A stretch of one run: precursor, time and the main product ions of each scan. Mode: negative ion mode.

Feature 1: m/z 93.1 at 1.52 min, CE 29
++++ (above 60% of base peak):
92.8
+ (below 5%):
72.9	90.0

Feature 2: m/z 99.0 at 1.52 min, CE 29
++++ (above 60% of base peak):
98.8
+ (below 5%):
54.7

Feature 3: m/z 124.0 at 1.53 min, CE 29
++++ (above 60% of base peak):
61.7	79.6
++ (5-25%):
123.8	105.0

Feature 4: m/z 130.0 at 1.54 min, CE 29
++++ (above 60% of base peak):
129.8
+ (below 5%):
84.7	110.8	56.8	112.7	85.8

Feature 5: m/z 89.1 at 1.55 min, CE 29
++++ (above 60% of base peak):
88.8
++ (5-25%):
87.9

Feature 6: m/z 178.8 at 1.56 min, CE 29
++++ (above 60% of base peak):
134.7
+++ (25-60%):
160.9
++ (5-25%):
142.9	88.8	118.9	133.0
+ (below 5%):
130.8

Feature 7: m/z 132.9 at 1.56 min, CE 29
++++ (above 60% of base peak):
133.0
+ (below 5%):
131.9

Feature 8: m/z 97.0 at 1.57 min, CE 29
++++ (above 60% of base peak):
96.7
+ (below 5%):
52.8

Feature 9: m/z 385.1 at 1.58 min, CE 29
++++ (above 60% of base peak):
222.9

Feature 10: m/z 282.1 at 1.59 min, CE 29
++++ (above 60% of base peak):
149.9
++ (5-25%):
151.0

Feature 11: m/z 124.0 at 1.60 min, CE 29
++++ (above 60% of base peak):
61.8	79.6
++ (5-25%):
123.8	104.9

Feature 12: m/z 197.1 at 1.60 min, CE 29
++++ (above 60% of base peak):
61.8
+ (below 5%):
180.9

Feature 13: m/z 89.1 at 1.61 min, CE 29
++++ (above 60% of base peak):
88.7
++ (5-25%):
87.8

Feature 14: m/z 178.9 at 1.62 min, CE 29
++++ (above 60% of base peak):
134.8
+++ (25-60%):
160.9
++ (5-25%):
143.0	118.9	88.8	133.0	130.9
+ (below 5%):
148.8	86.7	112.7

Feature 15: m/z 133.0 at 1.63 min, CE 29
++++ (above 60% of base peak):
132.9
+ (below 5%):
115.0

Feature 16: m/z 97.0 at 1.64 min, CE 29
++++ (above 60% of base peak):
96.7
+ (below 5%):
52.7

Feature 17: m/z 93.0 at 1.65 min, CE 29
++++ (above 60% of base peak):
92.8
+ (below 5%):
60.9	73.0	90.9

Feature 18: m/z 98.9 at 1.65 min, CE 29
++++ (above 60% of base peak):
98.8
+ (below 5%):
54.8

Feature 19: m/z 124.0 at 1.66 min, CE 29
++++ (above 60% of base peak):
61.7	79.6
++ (5-25%):
123.7	104.8

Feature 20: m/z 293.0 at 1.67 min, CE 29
++++ (above 60% of base peak):
130.9
++ (5-25%):
172.9	132.0	112.8
+ (below 5%):
88.8	118.8	249.1	100.9

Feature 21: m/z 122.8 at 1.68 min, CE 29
++++ (above 60% of base peak):
122.9
++ (5-25%):
103.8	59.8	104.9
+ (below 5%):
58.7	93.7	77.9	78.9	61.0

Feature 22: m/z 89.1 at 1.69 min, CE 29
++++ (above 60% of base peak):
88.8
+ (below 5%):
70.9

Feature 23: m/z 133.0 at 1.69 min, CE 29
++++ (above 60% of base peak):
132.9
+ (below 5%):
114.9

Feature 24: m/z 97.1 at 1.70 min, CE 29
++++ (above 60% of base peak):
52.7

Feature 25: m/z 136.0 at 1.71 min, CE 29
++++ (above 60% of base peak):
135.8
+ (below 5%):
90.6	116.8	105.9	106.9	91.9	102.9

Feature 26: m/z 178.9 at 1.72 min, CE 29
++++ (above 60% of base peak):
134.7
+++ (25-60%):
160.9	143.0
++ (5-25%):
118.9	88.7	134.0	132.9	130.9	159.0
+ (below 5%):
148.8	106.4	112.8	86.6

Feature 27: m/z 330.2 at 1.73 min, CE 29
++++ (above 60% of base peak):
312.1
++ (5-25%):
313.1

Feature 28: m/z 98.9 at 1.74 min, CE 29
++++ (above 60% of base peak):
98.7
+ (below 5%):
54.8

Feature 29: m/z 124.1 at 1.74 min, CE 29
++++ (above 60% of base peak):
61.8
+++ (25-60%):
79.8
++ (5-25%):
79.1	123.9	104.8

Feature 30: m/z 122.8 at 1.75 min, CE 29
++++ (above 60% of base peak):
122.9
++ (5-25%):
77.8	59.7	105.0	103.9
+ (below 5%):
105.9	94.9

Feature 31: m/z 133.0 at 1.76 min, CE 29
++++ (above 60% of base peak):
132.8
+ (below 5%):
101.0	113.8	60.0	87.9	104.9	103.9	118.9	58.9	100.0	115.9	103.0	102.1

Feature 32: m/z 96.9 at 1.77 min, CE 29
++++ (above 60% of base peak):
96.7
+ (below 5%):
52.8

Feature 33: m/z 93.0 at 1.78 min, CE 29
++++ (above 60% of base peak):
92.7
+ (below 5%):
60.8

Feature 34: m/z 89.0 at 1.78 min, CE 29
++++ (above 60% of base peak):
88.8
+ (below 5%):
75.9

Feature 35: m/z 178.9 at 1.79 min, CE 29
++++ (above 60% of base peak):
134.8
+++ (25-60%):
160.7
++ (5-25%):
142.9	88.9	118.8	133.0	131.0
+ (below 5%):
86.8	148.9	178.9	112.8	158.9

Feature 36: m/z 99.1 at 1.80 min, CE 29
++++ (above 60% of base peak):
98.7
+ (below 5%):
54.7

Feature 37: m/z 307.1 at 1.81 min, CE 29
++++ (above 60% of base peak):
119.0	112.9	100.9
+++ (25-60%):
144.9	126.9	142.9	289.1	130.7
++ (5-25%):
148.6	178.9	161.0	290.2	262.8	288.1

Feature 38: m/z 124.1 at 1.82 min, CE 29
++++ (above 60% of base peak):
61.8	79.6
++ (5-25%):
123.7	104.9

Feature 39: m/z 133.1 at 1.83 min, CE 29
++++ (above 60% of base peak):
132.9
+ (below 5%):
114.9

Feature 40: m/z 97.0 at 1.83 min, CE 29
++++ (above 60% of base peak):
96.9
+ (below 5%):
52.8

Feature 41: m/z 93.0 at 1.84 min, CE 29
++++ (above 60% of base peak):
92.8
++ (5-25%):
92.0

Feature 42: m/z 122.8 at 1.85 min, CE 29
++++ (above 60% of base peak):
122.9
++ (5-25%):
77.8	104.7
+ (below 5%):
59.8	58.8	103.8	94.9

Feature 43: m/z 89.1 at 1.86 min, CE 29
++++ (above 60% of base peak):
88.8
++ (5-25%):
87.8

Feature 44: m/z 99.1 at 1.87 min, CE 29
++++ (above 60% of base peak):
98.7
+ (below 5%):
54.7

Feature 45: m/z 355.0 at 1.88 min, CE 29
++++ (above 60% of base peak):
311.0

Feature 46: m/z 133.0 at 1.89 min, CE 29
++++ (above 60% of base peak):
132.8
+ (below 5%):
88.9	100.9	114.0	101.9	87.1	103.9	104.9	58.9	103.0	85.0

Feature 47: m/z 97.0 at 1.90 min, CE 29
++++ (above 60% of base peak):
96.7
+ (below 5%):
52.7

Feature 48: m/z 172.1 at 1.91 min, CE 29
++++ (above 60% of base peak):
153.9	172.0
+++ (25-60%):
152.9
+ (below 5%):
72.9

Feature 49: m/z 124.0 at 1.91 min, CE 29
++++ (above 60% of base peak):
61.7	79.6
++ (5-25%):
123.8
+ (below 5%):
104.9

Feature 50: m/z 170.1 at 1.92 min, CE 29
++++ (above 60% of base peak):
153.0	152.0
+++ (25-60%):
170.0
+ (below 5%):
153.9	71.9

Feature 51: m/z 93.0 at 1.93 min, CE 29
++++ (above 60% of base peak):
92.8
+ (below 5%):
72.9	90.0	72.0

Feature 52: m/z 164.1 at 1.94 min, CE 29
++++ (above 60% of base peak):
163.9	146.9

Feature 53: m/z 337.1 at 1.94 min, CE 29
++++ (above 60% of base peak):
190.9
++ (5-25%):
163.0	249.1

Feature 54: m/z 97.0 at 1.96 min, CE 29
++++ (above 60% of base peak):
96.9
+ (below 5%):
52.7

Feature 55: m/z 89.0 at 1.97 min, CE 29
++++ (above 60% of base peak):
88.8
++ (5-25%):
87.9

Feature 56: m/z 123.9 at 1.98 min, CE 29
++++ (above 60% of base peak):
61.7	79.7
++ (5-25%):
123.9
+ (below 5%):
104.9	78.6

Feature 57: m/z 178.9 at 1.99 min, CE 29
++++ (above 60% of base peak):
134.6	160.8
+++ (25-60%):
142.9
++ (5-25%):
118.9	88.7	133.1	112.8	130.8	148.9	116.7
+ (below 5%):
158.9	86.9	106.5	100.8

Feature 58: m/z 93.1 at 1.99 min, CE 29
++++ (above 60% of base peak):
92.8
++ (5-25%):
91.9

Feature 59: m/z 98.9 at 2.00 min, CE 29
++++ (above 60% of base peak):
98.8
+ (below 5%):
54.6

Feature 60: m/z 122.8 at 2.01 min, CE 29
++++ (above 60% of base peak):
122.9
++ (5-25%):
59.7	58.9
+ (below 5%):
77.9	103.8	94.7

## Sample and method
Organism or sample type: Nicotiana tabacum
Method: LC-MS negative ion mode, Thermo LTQ
Material: leaf
Strain: White Burley
Data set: M-CMV infected Nicotiana tabacum
Repository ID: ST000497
